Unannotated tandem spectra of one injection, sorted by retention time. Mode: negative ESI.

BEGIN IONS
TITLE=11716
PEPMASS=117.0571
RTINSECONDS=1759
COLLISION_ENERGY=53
64.755 20
80.861 22
86.624 21
99.927 100
END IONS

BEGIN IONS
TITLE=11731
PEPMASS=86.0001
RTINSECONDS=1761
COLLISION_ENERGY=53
57.386 18
68.985 22
73.787 23
86.000 100
END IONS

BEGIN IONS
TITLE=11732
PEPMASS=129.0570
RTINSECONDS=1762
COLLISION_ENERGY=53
54.034 83
58.986 100
60.001 87
80.627 89
END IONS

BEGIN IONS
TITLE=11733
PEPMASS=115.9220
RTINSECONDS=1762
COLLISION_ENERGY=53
51.249 75
51.419 86
79.831 100
100.114 85
104.570 91
END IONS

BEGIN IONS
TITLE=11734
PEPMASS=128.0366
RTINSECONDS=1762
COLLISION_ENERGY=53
52.875 92
59.034 81
80.572 89
83.638 89
99.137 100
114.607 97
119.420 93
END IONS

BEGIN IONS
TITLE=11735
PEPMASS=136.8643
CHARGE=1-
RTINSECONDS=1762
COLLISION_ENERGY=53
79.931 45
93.035 75
136.864 100
END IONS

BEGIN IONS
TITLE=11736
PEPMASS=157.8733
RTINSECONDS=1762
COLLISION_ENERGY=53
57.975 100
69.130 36
86.342 38
128.597 34
134.338 40
END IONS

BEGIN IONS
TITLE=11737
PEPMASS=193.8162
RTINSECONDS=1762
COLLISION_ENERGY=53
50.664 78
52.951 70
57.333 70
61.407 82
61.874 84
88.852 99
93.682 100
101.484 91
109.806 79
111.100 98
136.570 91
END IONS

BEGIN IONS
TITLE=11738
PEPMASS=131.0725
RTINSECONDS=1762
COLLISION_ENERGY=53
50.265 90
65.113 100
END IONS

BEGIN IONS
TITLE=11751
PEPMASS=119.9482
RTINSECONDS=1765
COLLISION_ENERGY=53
60.780 5
61.988 100
71.030 5
74.390 5
84.883 7
104.611 6
END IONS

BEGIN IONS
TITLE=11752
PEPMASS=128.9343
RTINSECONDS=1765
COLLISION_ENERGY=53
59.268 80
60.041 92
65.158 85
69.719 98
72.039 95
81.515 99
95.952 97
116.595 95
118.418 92
118.784 100
123.292 94
END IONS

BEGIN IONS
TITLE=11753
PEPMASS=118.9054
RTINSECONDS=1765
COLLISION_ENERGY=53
52.756 76
91.345 100
93.510 74
END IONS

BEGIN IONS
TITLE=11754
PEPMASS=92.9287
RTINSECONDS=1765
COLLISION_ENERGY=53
65.015 100
65.999 57
74.895 64
92.929 78
END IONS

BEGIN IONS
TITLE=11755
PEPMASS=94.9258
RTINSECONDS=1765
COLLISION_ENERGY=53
53.073 75
53.679 72
61.665 96
61.691 85
66.121 81
69.662 93
85.718 88
88.993 80
90.246 91
94.926 100
END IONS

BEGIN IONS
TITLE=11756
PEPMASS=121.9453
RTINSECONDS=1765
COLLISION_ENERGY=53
50.180 14
55.219 13
61.988 100
76.234 18
80.094 16
95.760 18
106.605 20
END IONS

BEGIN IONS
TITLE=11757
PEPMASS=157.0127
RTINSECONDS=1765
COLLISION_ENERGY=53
77.049 57
89.025 100
89.035 64
139.876 76
END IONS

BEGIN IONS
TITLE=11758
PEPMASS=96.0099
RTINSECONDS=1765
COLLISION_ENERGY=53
51.258 78
53.219 82
57.784 84
58.389 87
62.714 86
76.309 100
84.367 89
88.961 93
END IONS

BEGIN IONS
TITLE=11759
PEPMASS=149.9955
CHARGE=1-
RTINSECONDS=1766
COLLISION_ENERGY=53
59.882 84
87.596 100
92.609 85
95.900 84
END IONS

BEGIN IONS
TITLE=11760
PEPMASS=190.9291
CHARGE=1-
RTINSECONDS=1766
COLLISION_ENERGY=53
64.957 97
68.715 76
167.513 88
169.913 100
180.724 85
END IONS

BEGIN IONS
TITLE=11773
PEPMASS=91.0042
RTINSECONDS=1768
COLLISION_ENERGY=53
53.042 98
54.743 86
56.395 85
62.877 85
71.398 100
74.064 89
74.176 93
78.272 95
END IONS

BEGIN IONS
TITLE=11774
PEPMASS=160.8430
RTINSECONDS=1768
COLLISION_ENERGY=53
50.334 11
70.837 12
77.609 12
86.652 16
94.060 13
99.166 11
111.779 13
115.315 12
128.822 12
129.368 11
160.843 100
END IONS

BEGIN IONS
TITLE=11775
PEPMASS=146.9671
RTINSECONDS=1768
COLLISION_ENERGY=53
59.318 3
61.988 100
62.747 3
119.787 3
123.750 3
END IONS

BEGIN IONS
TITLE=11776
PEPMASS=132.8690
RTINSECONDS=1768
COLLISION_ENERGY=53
51.045 18
57.716 19
61.301 18
68.877 19
71.534 22
112.315 23
132.869 100
END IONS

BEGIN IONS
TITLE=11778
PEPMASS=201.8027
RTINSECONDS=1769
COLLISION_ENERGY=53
54.736 83
55.544 67
55.783 90
57.511 76
60.806 69
61.716 100
93.574 83
119.491 87
133.510 94
133.719 84
161.616 83
164.130 91
END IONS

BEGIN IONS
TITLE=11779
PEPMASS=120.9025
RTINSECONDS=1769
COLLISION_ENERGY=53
51.136 65
51.206 96
70.267 73
72.070 82
72.346 86
80.320 89
116.545 100
117.070 85
END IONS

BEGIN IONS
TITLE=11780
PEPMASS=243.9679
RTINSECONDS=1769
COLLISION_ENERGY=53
50.013 38
61.988 55
99.927 100
135.080 42
141.905 39
END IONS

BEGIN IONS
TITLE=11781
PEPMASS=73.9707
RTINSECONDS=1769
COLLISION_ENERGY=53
50.814 99
53.148 100
END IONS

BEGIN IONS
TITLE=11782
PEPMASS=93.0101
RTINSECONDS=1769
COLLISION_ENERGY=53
63.084 28
65.014 43
76.092 30
93.010 100
END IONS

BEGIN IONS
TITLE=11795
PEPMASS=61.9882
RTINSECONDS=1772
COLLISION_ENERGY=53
61.988 100
END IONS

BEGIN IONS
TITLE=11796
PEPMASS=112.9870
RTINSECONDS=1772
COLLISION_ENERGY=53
54.931 16
59.627 17
63.468 17
68.996 100
91.750 18
92.460 20
END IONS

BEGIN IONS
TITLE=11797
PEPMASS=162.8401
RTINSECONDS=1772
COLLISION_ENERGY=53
53.400 11
58.564 12
73.900 14
77.449 13
95.994 13
162.840 100
END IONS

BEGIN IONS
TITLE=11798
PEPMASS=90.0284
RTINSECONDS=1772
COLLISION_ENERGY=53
50.456 15
60.101 13
78.471 17
90.028 100
END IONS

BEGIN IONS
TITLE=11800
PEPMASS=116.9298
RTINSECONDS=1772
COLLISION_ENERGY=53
51.726 20
52.108 17
69.335 19
73.029 30
99.927 100
102.176 20
116.930 91
END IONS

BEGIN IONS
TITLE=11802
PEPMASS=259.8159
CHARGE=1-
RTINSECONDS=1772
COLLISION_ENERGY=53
50.044 72
63.933 71
78.039 88
224.083 100
END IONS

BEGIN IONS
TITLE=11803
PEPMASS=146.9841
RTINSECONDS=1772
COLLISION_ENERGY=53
50.999 3
61.988 100
91.319 5
110.346 5
116.651 4
END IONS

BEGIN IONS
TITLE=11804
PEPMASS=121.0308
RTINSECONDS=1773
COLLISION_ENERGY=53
63.323 45
63.727 41
64.423 45
68.861 47
71.144 45
121.031 100
END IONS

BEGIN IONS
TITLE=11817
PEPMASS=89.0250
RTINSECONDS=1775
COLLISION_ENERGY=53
71.014 2
87.009 2
89.025 100
END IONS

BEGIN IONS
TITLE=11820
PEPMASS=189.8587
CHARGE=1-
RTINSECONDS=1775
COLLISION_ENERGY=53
55.199 26
61.988 100
68.800 42
83.147 33
143.866 74
161.877 43
181.751 39
END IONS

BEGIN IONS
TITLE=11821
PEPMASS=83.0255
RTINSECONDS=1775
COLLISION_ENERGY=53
52.352 48
55.594 57
59.189 48
78.868 53
83.026 100
END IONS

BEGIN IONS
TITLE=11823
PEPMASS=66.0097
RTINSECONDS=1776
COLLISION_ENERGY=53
66.010 100
END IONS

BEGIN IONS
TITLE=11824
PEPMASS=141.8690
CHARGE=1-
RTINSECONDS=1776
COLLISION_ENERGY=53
52.588 78
61.996 69
65.340 84
65.582 77
77.925 90
82.439 86
89.733 84
107.473 100
112.611 85
139.799 84
END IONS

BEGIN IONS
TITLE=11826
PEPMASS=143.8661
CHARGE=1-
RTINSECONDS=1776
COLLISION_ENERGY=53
50.922 92
55.668 67
55.903 68
60.247 78
80.590 87
90.786 100
121.449 84
142.233 99
END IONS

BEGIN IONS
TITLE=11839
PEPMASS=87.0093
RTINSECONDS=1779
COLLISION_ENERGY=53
53.658 100
END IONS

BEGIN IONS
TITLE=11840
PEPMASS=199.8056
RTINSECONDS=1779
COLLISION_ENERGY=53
53.940 27
77.917 33
91.975 35
106.974 28
120.868 26
128.945 30
162.840 100
164.838 70
END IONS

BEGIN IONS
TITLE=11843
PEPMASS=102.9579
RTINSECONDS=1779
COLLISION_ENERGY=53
57.022 74
91.434 82
98.689 100
END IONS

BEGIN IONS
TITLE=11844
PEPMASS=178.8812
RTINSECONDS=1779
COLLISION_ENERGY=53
55.275 60
57.976 100
64.023 62
83.597 94
END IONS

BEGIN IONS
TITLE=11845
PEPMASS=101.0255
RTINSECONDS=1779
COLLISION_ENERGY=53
53.135 85
58.107 76
70.327 100
77.562 89
80.327 98
END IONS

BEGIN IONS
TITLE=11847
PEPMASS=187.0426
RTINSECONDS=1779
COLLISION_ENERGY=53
51.913 61
54.940 68
66.010 100
115.022 96
187.043 69
END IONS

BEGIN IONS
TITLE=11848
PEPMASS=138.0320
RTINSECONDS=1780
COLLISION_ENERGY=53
58.187 80
58.872 77
65.900 83
73.486 100
75.246 93
END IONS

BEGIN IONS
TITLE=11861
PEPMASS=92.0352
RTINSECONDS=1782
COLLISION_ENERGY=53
68.657 25
92.035 100
END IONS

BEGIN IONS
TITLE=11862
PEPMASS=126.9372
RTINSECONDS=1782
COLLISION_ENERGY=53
60.305 25
61.195 26
73.941 28
82.947 100
83.688 25
91.835 30
END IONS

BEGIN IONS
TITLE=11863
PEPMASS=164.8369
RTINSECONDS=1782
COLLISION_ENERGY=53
55.902 55
58.921 59
75.951 58
88.056 63
155.149 66
164.837 100
END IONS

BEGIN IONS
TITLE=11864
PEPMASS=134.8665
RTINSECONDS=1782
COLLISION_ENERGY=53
87.187 24
91.974 23
100.015 25
108.301 22
134.867 100
END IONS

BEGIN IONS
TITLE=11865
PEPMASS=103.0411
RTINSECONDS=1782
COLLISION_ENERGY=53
50.993 70
98.266 89
103.041 100
END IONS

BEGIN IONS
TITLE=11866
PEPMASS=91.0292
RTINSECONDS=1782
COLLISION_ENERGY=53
56.610 77
72.682 100
END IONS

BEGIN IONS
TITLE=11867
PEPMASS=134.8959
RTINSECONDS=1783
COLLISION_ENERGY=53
54.983 82
64.993 95
119.038 100
END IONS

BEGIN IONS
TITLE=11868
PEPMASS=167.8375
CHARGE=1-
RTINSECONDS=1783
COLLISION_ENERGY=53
53.492 52
102.908 55
132.869 100
END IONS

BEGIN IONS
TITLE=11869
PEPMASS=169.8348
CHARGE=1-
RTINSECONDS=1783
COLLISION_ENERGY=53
50.364 60
58.332 76
66.282 64
70.518 61
71.189 67
80.499 69
85.204 66
115.415 100
134.867 89
END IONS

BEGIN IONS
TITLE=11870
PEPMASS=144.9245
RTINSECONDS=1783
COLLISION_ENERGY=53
56.665 86
57.360 77
59.699 85
60.090 66
65.745 76
71.170 84
77.014 94
89.246 76
89.632 73
90.276 82
111.989 100
128.449 96
129.382 81
133.788 82
END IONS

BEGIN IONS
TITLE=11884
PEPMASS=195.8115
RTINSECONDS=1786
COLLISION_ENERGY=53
79.716 12
90.625 13
160.843 100
171.640 14
195.812 37
END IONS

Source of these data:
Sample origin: Rattus norvegicus
Instrument: Thermo Q Exactive Orbitrap
Preparation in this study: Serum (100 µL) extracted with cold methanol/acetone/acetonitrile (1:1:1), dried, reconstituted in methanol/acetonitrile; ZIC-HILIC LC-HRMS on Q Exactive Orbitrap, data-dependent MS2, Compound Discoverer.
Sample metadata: dose: 15 mg/kg/day; time: 3 weeks treatment; material: serum; treatment: fluoxetine; health: chronic social isolation (depression model)
Project: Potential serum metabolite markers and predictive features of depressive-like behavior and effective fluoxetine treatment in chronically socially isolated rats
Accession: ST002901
